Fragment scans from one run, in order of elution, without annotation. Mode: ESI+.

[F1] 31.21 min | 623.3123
267.2084 | 665 / 321.9895 | 322 / 511.2647 | 74 / 567.3535 | 710 / 606.2158 | 999

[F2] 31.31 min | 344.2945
161.1568 | 42 / 241.2502 | 87 / 243.1303 | 42 / 255.2456 | 63 / 269.2729 | 83 /
270.2328 | 59 / 274.3429 | 49 / 283.2403 | 114 / 287.2219 | 108 / 288.2375 | 451 /
298.2380 | 228 / 299.3491 | 42 / 308.3329 | 48 / 325.2613 | 247 / 326.1746 | 606 /
327.2078 | 999 / 329.2516 | 934 / 330.2722 | 410

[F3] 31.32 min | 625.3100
267.2390 | 315 / 268.2662 | 117 / 269.2551 | 132 / 322.0496 | 85 / 323.1307 | 51 /
324.0255 | 148 / 339.3252 | 417 / 341.3052 | 148 / 568.3818 | 153 / 569.3831 | 252 /
606.9583 | 76 / 608.2098 | 999

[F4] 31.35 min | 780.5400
184.0073 | 999 / 184.9952 | 209 / 186.0054 | 72 / 507.5153 | 47 / 509.4514 | 143 /
521.4479 | 41 / 535.5496 | 42 / 537.3976 | 94 / 593.4296 | 132 / 621.4467 | 159 /
622.4250 | 161 / 638.4384 | 41 / 639.6178 | 86 / 650.5327 | 124 / 666.4438 | 69 /
734.6475 | 62 / 762.5285 | 254 / 763.5171 | 49

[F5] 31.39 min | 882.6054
184.0891 | 154 / 282.9730 | 239 / 286.9863 | 73 / 600.3787 | 89 / 621.5386 | 136 /
622.4941 | 983 / 623.6260 | 135 / 697.6330 | 116 / 723.6664 | 157 / 752.5759 | 121 /
779.4754 | 80 / 795.5248 | 344 / 823.6301 | 128 / 836.5216 | 84 / 846.7531 | 103 /
847.7167 | 101 / 864.5383 | 999 / 865.3610 | 183

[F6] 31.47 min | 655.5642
145.0319 | 203 / 171.1103 | 131 / 201.0649 | 138 / 203.1502 | 241 / 215.1691 | 188 /
267.2286 | 171 / 269.1637 | 152 / 297.2635 | 184 / 315.2110 | 172 / 341.3330 | 541 /
369.2889 | 999 / 371.2519 | 750 / 581.4503 | 156 / 599.3500 | 505 / 600.3316 | 139 /
637.3959 | 684 / 638.3538 | 547 / 655.5616 | 571

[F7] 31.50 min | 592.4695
184.0200 | 166 / 253.2477 | 49 / 265.2231 | 168 / 298.3214 | 489 / 310.2253 | 41 /
313.1308 | 48 / 321.1836 | 148 / 322.2782 | 44 / 429.1330 | 42 / 480.2515 | 55 /
515.3605 | 44 / 533.5590 | 132 / 535.3221 | 47 / 536.3923 | 653 / 573.8220 | 41 /
574.4944 | 999 / 575.5547 | 223 / 592.4763 | 997

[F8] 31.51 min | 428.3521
242.9638 | 183 / 288.2643 | 136 / 299.0392 | 837 / 309.2422 | 69 / 311.3142 | 91 /
340.9253 | 44 / 355.0392 | 999 / 410.4611 | 181 / 411.2712 | 190

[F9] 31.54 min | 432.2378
311.2816 | 248 / 312.2769 | 999 / 313.2698 | 176 / 319.0155 | 44 / 321.9738 | 50 /
322.8805 | 119 / 344.0436 | 60 / 361.3141 | 40 / 375.2644 | 116 / 376.1894 | 441 /
413.4862 | 151 / 414.3221 | 396 / 415.2758 | 611

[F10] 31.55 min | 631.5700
265.1885 | 88 / 267.2242 | 75 / 273.2027 | 86 / 291.2191 | 100 / 293.2400 | 113 /
341.2752 | 999 / 342.2764 | 153 / 343.2526 | 67 / 346.2455 | 53 / 347.2574 | 159 /
349.2566 | 50 / 557.5441 | 69 / 575.3376 | 93 / 613.5245 | 115 / 631.5778 | 316

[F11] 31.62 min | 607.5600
247.2280 | 53 / 248.2195 | 52 / 265.2306 | 239 / 266.2335 | 258 / 267.2308 | 146 /
268.2342 | 103 / 321.2891 | 42 / 322.2919 | 48 / 495.2934 | 90 / 532.5522 | 58 /
551.3579 | 999

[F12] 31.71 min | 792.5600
605.5926 | 137 / 606.5856 | 190 / 607.5754 | 999

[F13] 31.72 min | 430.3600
244.1015 | 55 / 245.1588 | 50 / 299.0377 | 98 / 300.1814 | 294 / 301.1496 | 257 /
311.2648 | 999 / 318.8990 | 47 / 320.9406 | 68 / 341.9941 | 71 / 356.3695 | 257 /
357.1861 | 428 / 412.4708 | 227 / 413.2654 | 159

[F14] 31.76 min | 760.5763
184.0732 | 999 / 506.4200 | 233 / 760.5712 | 407

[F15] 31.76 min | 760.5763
184.0580 | 513 / 506.4473 | 898 / 507.4669 | 99 / 522.3707 | 195 / 575.5389 | 110 /
605.5988 | 77 / 606.5840 | 999 / 619.6253 | 74 / 742.6140 | 210 / 743.5646 | 74 /
760.5818 | 478

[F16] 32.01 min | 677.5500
184.0107 | 999 / 185.0046 | 298 / 186.0478 | 117 / 659.6554 | 155

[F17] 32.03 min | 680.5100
184.0733 | 999 / 185.0770 | 286 / 186.0777 | 129

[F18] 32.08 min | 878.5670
184.0172 | 999 / 536.4899 | 106 / 550.3278 | 52 / 568.3478 | 52 / 860.6484 | 417

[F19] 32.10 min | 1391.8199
676.9485 | 102 / 690.5327 | 68 / 714.5006 | 999 / 728.4629 | 134 / 899.8567 | 75 /
1373.6516 | 116

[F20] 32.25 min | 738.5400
184.0094 | 999 / 595.5939 | 50 / 596.5142 | 100 / 597.4889 | 997 / 679.4988 | 84 /
720.5504 | 70

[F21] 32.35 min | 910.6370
184.0736 | 97 / 203.0510 | 47 / 283.0187 | 999 / 284.0226 | 152 / 342.3100 | 41 /
650.5165 | 149

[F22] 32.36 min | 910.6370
282.9433 | 208 / 628.5364 | 98 / 649.5197 | 155 / 650.5205 | 999 / 892.6304 | 46

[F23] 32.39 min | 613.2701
239.1968 | 525 / 339.9972 | 188 / 596.1964 | 999

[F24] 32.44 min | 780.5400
183.9740 | 999 / 184.9749 | 234 / 185.9958 | 70 / 547.3640 | 129 / 548.3924 | 59 /
639.5074 | 57 / 762.6271 | 47

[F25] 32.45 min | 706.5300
184.0260 | 999 / 185.0178 | 224 / 185.9962 | 79 / 339.9746 | 197 / 349.3141 | 108 /
524.0596 | 40 / 538.1635 | 43 / 552.1693 | 42 / 566.2343 | 50 / 580.1481 | 56 /
594.2560 | 47 / 608.2635 | 42 / 650.3895 | 77

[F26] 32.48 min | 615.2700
239.2143 | 451 / 240.1849 | 121 / 241.1986 | 134 / 339.9851 | 60 / 341.0925 | 63 /
342.0522 | 121 / 597.5096 | 171 / 598.2521 | 999

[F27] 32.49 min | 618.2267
265.2821 | 90 / 277.2448 | 82 / 280.2274 | 260 / 283.2650 | 167 / 333.3538 | 108 /
339.2504 | 126 / 341.2806 | 755 / 342.2240 | 256 / 455.3889 | 94 / 520.5246 | 165 /
558.4551 | 112 / 561.6282 | 192 / 562.3974 | 999 / 582.5881 | 351 / 583.5264 | 139 /
599.5356 | 496 / 600.5593 | 789 / 601.3586 | 447

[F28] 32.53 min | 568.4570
297.1260 | 59 / 298.2793 | 999 / 512.2845 | 211 / 550.4627 | 58

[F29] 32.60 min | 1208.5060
536.4707 | 470 / 624.4536 | 334 / 733.4625 | 567 / 844.5035 | 852 / 867.4754 | 490 /
893.6943 | 654 / 949.6743 | 557 / 964.9479 | 443 / 1005.0895 | 495 / 1032.9595 | 355 /
1121.7169 | 451 / 1130.9633 | 361 / 1147.8853 | 610 / 1178.0201 | 999 / 1180.0488 | 396 /
1190.6067 | 951 / 1191.6000 | 805 / 1196.7708 | 882

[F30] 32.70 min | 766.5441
184.0357 | 999 / 403.2886 | 43 / 625.5578 | 235 / 748.5557 | 111 / 749.6318 | 43

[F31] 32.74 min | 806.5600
183.9954 | 999 / 184.9871 | 163 / 185.9680 | 49 / 535.4979 | 50 / 605.6345 | 74 /
606.5709 | 130 / 607.5796 | 567 / 621.5687 | 147 / 788.5872 | 150

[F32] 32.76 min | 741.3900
95.0857 | 66 / 111.1169 | 48 / 155.0102 | 271 / 184.0732 | 999 / 185.0767 | 150 /
210.0173 | 45 / 211.0368 | 180

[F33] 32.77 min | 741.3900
183.9881 | 122 / 600.5690 | 191 / 605.6427 | 45 / 617.4534 | 85 / 678.4241 | 80 /
682.4666 | 150 / 722.6046 | 42 / 723.6728 | 264 / 724.3774 | 999

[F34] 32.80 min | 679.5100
184.0334 | 999 / 185.0319 | 180 / 567.3694 | 164 / 623.4112 | 992

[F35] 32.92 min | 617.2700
239.1824 | 83 / 240.2069 | 177 / 241.2179 | 164 / 341.2753 | 150 / 342.1650 | 108 /
561.4647 | 45 / 598.7373 | 70 / 600.1500 | 999

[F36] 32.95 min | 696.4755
262.2012 | 65 / 504.4799 | 65 / 516.4890 | 999 / 518.4709 | 108 / 534.4883 | 414 /
640.3855 | 125 / 679.4704 | 68

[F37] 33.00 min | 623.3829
267.2217 | 49 / 321.9759 | 79 / 511.2750 | 128 / 567.3126 | 999 / 567.9563 | 57 /
606.1973 | 123

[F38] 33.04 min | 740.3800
155.0101 | 153 / 184.0731 | 999 / 185.0770 | 168 / 186.0778 | 73 / 211.0361 | 57

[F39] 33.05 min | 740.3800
183.9974 | 116 / 366.3164 | 44 / 599.5150 | 231 / 681.4637 | 79 / 722.4828 | 90 /
723.3851 | 999

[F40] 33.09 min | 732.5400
184.0155 | 999 / 184.9937 | 255 / 185.9968 | 105

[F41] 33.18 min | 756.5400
184.0097 | 999 / 184.9977 | 258 / 186.0154 | 113 / 697.4844 | 43

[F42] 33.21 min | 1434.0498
704.5452 | 922 / 718.5748 | 108 / 730.5715 | 999 / 744.6057 | 174 / 887.5736 | 44 /
913.6395 | 59 / 1375.0593 | 62

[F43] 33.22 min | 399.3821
97.0698 | 171 / 111.1049 | 184 / 125.0707 | 130 / 139.0782 | 121 / 167.0904 | 80 /
195.1494 | 81 / 199.0349 | 135 / 255.1421 | 285 / 273.1449 | 103 / 287.2218 | 90 /
299.1188 | 844 / 307.2453 | 204 / 309.2786 | 88 / 325.3070 | 169 / 343.1100 | 512 /
353.2736 | 126 / 363.3155 | 73 / 381.3014 | 999

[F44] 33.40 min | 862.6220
120.9656 | 80 / 146.9814 | 231 / 182.1914 | 88 / 184.0731 | 999 / 200.9935 | 51 /
207.9973 | 290 / 222.8085 | 50 / 236.0289 | 152 / 264.2677 | 121 / 423.4547 | 57 /
470.5272 | 51 / 521.4628 | 136 / 543.4393 | 356 / 624.5024 | 58 / 649.5300 | 56 /
667.4266 | 136 / 677.5435 | 83 / 726.5017 | 83

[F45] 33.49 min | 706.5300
184.0732 | 999 / 185.0769 | 250 / 186.0776 | 112

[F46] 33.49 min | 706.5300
184.0128 | 999 / 185.0096 | 327 / 186.0155 | 149

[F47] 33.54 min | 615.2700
239.2068 | 491 / 240.2069 | 156 / 241.2160 | 152 / 341.2479 | 107 / 341.9877 | 125 /
597.6053 | 241 / 598.2740 | 999

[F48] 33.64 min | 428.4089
185.0955 | 556 / 269.1419 | 45 / 270.2318 | 999 / 309.2615 | 49 / 311.2638 | 51 /
410.3714 | 73

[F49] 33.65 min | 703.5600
183.9987 | 999 / 185.0585 | 394 / 186.0311 | 129 / 685.5757 | 216

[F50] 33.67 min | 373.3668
93.0391 | 860 / 261.2058 | 64 / 281.3127 | 78 / 317.2047 | 62 / 355.3317 | 999 /
356.2131 | 57 / 357.0674 | 230

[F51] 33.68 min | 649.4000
191.1429 | 77 / 307.1090 | 50 / 331.1091 | 60 / 363.1718 | 271 / 387.1715 | 503 /
419.2341 | 57 / 443.2344 | 40 / 481.2134 | 169 / 495.2653 | 119 / 537.2763 | 999 /
593.3385 | 471 / 649.3989 | 71

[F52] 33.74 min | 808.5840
184.0118 | 999 / 482.3676 | 228 / 535.4602 | 43 / 537.4146 | 158 / 621.4525 | 88 /
623.5899 | 53 / 649.4935 | 154 / 650.4625 | 304 / 666.4641 | 71 / 667.5434 | 92 /
678.5902 | 70 / 790.6180 | 866 / 791.6624 | 59

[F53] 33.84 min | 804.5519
184.0489 | 382 / 605.5548 | 999 / 606.1922 | 50 / 619.5945 | 279 / 744.5266 | 70 /
745.4921 | 83

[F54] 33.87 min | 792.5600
184.0061 | 110 / 605.5847 | 121 / 606.5883 | 182 / 607.5862 | 999

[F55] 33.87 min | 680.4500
184.0732 | 999 / 185.0770 | 294 / 186.0778 | 188 / 262.2529 | 145 / 493.2491 | 52 /
494.2535 | 134 / 496.2672 | 50 / 549.3122 | 132 / 550.3158 | 507 / 552.3290 | 42 /
568.3282 | 43 / 605.3769 | 40 / 606.3783 | 311 / 624.3896 | 48 / 662.4424 | 70

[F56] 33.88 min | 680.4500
184.0316 | 186 / 185.0241 | 63 / 186.0257 | 41 / 262.2452 | 43 / 500.4915 | 58 /
596.4272 | 97 / 606.4236 | 78 / 608.4283 | 52 / 624.4177 | 195 / 662.4763 | 999

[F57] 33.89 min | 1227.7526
366.0551 | 199 / 520.5071 | 520 / 662.4476 | 178 / 741.6159 | 262 / 753.7056 | 129 /
844.7603 | 317 / 862.7311 | 211 / 900.7349 | 235 / 903.8317 | 188 / 930.6250 | 251 /
1006.7878 | 381 / 1008.8046 | 122 / 1024.7517 | 483 / 1042.6780 | 221 / 1098.6268 | 362 /
1154.8455 | 134 / 1165.0033 | 164 / 1209.7207 | 999

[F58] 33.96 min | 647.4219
479.2374 | 89 / 535.2965 | 708 / 591.3599 | 999 / 647.4229 | 632

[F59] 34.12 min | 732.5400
184.0179 | 999 / 184.9976 | 273 / 186.0154 | 122

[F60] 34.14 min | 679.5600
184.0275 | 999 / 185.0154 | 263 / 186.0001 | 82 / 567.3044 | 68 / 595.4122 | 160 /
605.4127 | 53 / 623.4077 | 453 / 661.4603 | 620

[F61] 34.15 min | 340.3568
81.0735 | 79 / 95.1107 | 108 / 97.0994 | 80 / 109.0776 | 85 / 121.0435 | 81 /
135.0582 | 126 / 149.0854 | 83 / 247.2108 | 236 / 248.1763 | 82 / 265.2214 | 455 /
266.2121 | 127 / 283.2078 | 89 / 284.1560 | 101 / 304.2857 | 452 / 305.2851 | 99 /
321.2458 | 87 / 322.2886 | 999 / 323.2991 | 238

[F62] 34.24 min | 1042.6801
536.6374 | 76 / 537.5522 | 68 / 538.6260 | 40 / 1007.5253 | 44 / 1024.7723 | 999 /
1025.7362 | 43

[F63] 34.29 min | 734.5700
184.0184 | 999 / 184.9984 | 46 / 480.3644 | 119 / 549.5358 | 44 / 593.4803 | 156 /
691.4419 | 70 / 716.5610 | 131

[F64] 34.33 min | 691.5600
184.0406 | 999 / 185.0227 | 372 / 186.0338 | 140 / 673.5731 | 237

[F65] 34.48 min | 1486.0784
730.5660 | 909 / 744.6128 | 94 / 756.6393 | 999 / 757.5454 | 47 / 770.6921 | 128 /
913.6923 | 42 / 939.8224 | 64 / 1427.0170 | 82

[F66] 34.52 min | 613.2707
239.1939 | 521 / 340.0349 | 207 / 557.3626 | 80 / 596.1953 | 999

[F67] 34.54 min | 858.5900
184.0404 | 999 / 185.0343 | 169 / 283.0899 | 98 / 673.5706 | 146 / 771.6116 | 121 /
840.6346 | 92 / 841.6917 | 41

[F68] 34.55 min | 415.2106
119.0241 | 999 / 126.9829 | 67 / 132.9745 | 53 / 277.0653 | 83 / 295.0793 | 269 /
396.3829 | 68 / 397.2965 | 124

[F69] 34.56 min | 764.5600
183.9916 | 999 / 185.0017 | 72 / 577.5896 | 41 / 578.5656 | 60 / 579.5677 | 450 /
605.6562 | 160 / 621.5212 | 49 / 622.5668 | 107 / 623.5108 | 836 / 627.5490 | 91 /
705.5388 | 72 / 746.5067 | 115

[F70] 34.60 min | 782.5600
184.0102 | 999 / 185.0137 | 247 / 186.0515 | 72 / 641.5545 | 173 / 723.4963 | 48 /
764.6097 | 54

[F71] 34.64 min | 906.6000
184.0903 | 117 / 283.2386 | 188 / 286.9742 | 204 / 302.6962 | 159 / 605.5832 | 136 /
645.4683 | 192 / 646.5162 | 877 / 649.5859 | 184 / 706.9650 | 103 / 770.6651 | 104 /
819.6301 | 171 / 821.6318 | 162 / 846.6644 | 150 / 847.5978 | 138 / 863.0339 | 193 /
874.9507 | 113 / 888.7346 | 999 / 889.7934 | 441

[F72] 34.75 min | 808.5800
183.9942 | 999 / 184.9806 | 181 / 185.9902 | 50 / 537.4155 | 66 / 621.4471 | 50 /
649.4658 | 128 / 650.4376 | 125 / 667.6001 | 60 / 678.4664 | 61 / 748.5718 | 42 /
749.5452 | 53 / 790.5792 | 85

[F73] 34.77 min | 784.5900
184.0317 | 999 / 464.3411 | 44 / 482.3716 | 44 / 643.5499 | 192 / 723.5014 | 44 /
725.5267 | 86 / 766.6122 | 152

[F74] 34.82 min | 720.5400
184.0188 | 999 / 185.0338 | 257 / 186.0181 | 99 / 359.2616 | 40 / 362.2147 | 117 /
596.5908 | 46 / 702.5529 | 82

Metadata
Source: Homo sapiens
Acquired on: LTQ Orbitrap Velos
Preparation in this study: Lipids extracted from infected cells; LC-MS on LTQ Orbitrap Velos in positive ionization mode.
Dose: MOI 5
Material: cells
Strain: 2B4
Time: 48 h post-infection
Method: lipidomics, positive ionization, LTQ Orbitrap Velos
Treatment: icSARS-CoV delta ORF6 mutant infection
Project: Lipidomics charactarization of SARS infected 2B4 cells positive ionization
